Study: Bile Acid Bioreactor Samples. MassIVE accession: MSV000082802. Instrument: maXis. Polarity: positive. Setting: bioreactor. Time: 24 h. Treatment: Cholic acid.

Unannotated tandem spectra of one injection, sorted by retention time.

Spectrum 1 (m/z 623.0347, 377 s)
287.9436/6
289.9413/5
331.9552/10
351.9635/7
353.9541/4
393.9708/24
395.9662/4
413.9756/16
415.9725/19
455.9858/23
457.9830/5
475.9946/17
477.9899/40
540.0060/100
541.0110/9
558.0143/35
559.0183/5
623.0327/88

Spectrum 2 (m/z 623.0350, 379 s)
125.9917/8
289.9422/5
291.9376/4
311.9460/4
329.9594/5
331.9527/10
351.9603/9
353.9554/7
373.9636/5
393.9686/26
395.9655/5
413.9776/15
415.9713/17
416.9620/5
455.9887/19
457.9837/8
475.9937/22
477.9892/38
478.9929/4
540.0066/100
541.0082/11
558.0179/32
623.0299/83

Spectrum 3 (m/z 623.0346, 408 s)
287.9444/4
289.9412/7
331.9554/9
351.9612/7
353.9562/6
391.9767/4
393.9694/21
413.9764/12
415.9738/17
455.9899/16
457.9782/6
475.9916/20
477.9902/28
478.9954/5
494.0005/5
540.0062/100
541.0104/10
558.0150/27
559.0181/5
623.0323/82

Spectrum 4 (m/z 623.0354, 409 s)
125.9926/4
287.9490/5
289.9405/6
291.9408/4
309.9504/4
329.9591/6
331.9531/14
351.9608/9
353.9521/4
373.9601/5
393.9722/19
395.9677/5
413.9751/14
415.9690/17
455.9871/18
457.9888/6
475.9959/19
477.9919/40
478.9826/4
540.0071/95
541.0067/14
558.0198/35
559.0190/6
623.0322/100

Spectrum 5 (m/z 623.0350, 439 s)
125.9918/6
274.9324/5
287.9478/4
289.9438/7
331.9539/12
351.9610/8
353.9520/4
393.9720/16
413.9764/11
415.9760/14
455.9894/16
457.9794/9
475.9964/18
477.9895/38
478.9914/4
540.0045/89
541.0060/11
558.0189/34
623.0317/100

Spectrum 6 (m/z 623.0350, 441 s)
125.9940/5
269.9364/4
287.9465/4
289.9448/6
309.9486/5
329.9607/4
331.9565/13
333.9473/5
351.9615/11
353.9547/4
393.9694/26
395.9694/6
413.9776/11
415.9727/15
455.9885/21
457.9854/4
475.9965/23
477.9877/41
478.9830/6
540.0045/100
541.0069/12
558.0156/36
559.0222/7
623.0304/84

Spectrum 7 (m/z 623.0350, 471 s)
289.9430/10
290.9260/6
329.9596/7
331.9550/8
351.9648/8
353.9527/8
393.9727/19
413.9768/21
415.9727/18
416.9582/5
455.9864/17
457.9862/6
475.9926/21
477.9911/42
478.9944/7
540.0057/100
541.0095/8
558.0145/30
559.0173/4
623.0322/83

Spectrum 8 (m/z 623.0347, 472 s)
248.9771/5
269.9386/6
287.9449/4
289.9423/6
329.9559/5
331.9521/11
351.9640/7
353.9549/6
393.9694/19
395.9670/5
413.9737/11
415.9698/11
455.9895/18
457.9834/5
475.9906/21
477.9889/40
478.9891/4
540.0041/100
541.0124/10
558.0164/33
623.0295/85

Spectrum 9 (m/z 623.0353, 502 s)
246.9260/5
269.9358/5
289.9432/6
290.9319/6
331.9513/9
349.9661/4
351.9612/7
393.9716/21
395.9636/4
413.9739/13
415.9718/15
455.9858/18
457.9883/6
475.9955/26
477.9907/45
478.9926/9
540.0076/100
541.0087/13
558.0172/32
559.0146/7
623.0327/89

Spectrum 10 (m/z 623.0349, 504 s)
245.9364/4
287.9460/6
289.9432/6
291.9413/5
331.9541/12
333.9419/4
351.9572/5
353.9550/6
373.9679/5
393.9723/22
395.9634/5
413.9786/16
415.9765/12
416.9623/5
455.9863/25
457.9824/6
475.9902/26
477.9900/43
495.9997/4
540.0065/100
541.0118/9
558.0168/34
559.0190/6
623.0323/94

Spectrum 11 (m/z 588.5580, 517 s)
411.9820/95
441.0189/100

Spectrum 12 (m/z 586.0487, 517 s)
230.8487/37
283.2608/100
284.2680/60
331.1934/33
449.3006/33
558.0247/29
586.0503/31
